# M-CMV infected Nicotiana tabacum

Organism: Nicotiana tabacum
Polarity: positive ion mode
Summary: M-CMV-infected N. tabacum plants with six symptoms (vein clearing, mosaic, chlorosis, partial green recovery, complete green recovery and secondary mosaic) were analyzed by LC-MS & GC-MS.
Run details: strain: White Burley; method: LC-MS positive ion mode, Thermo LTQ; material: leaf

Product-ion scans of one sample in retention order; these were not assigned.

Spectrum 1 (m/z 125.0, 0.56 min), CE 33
67.8(68) 80.9(47) 84.6(94) 96.8(47) 105.9(202) 107.0(988)
108.1(51) 109.1(54) 115.0(42) 124.9(999)

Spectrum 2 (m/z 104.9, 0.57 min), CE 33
86.8(999) 104.8(336)

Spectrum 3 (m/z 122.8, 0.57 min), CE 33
104.8(999) 122.9(79)

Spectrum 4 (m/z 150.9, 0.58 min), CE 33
132.8(999) 150.9(77)

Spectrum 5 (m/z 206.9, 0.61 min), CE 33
122.8(999)

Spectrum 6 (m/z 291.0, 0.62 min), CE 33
206.8(999)

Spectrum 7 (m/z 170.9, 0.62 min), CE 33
122.8(64) 124.1(65) 124.8(999) 152.7(251) 170.9(30)

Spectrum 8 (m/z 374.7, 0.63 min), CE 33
206.8(22) 290.8(999)

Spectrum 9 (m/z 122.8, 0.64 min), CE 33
122.8(999)

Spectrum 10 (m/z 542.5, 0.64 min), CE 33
290.9(186) 374.6(71) 458.6(999)

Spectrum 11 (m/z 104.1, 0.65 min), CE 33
104.0(999)

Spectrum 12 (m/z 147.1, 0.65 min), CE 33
130.0(999)
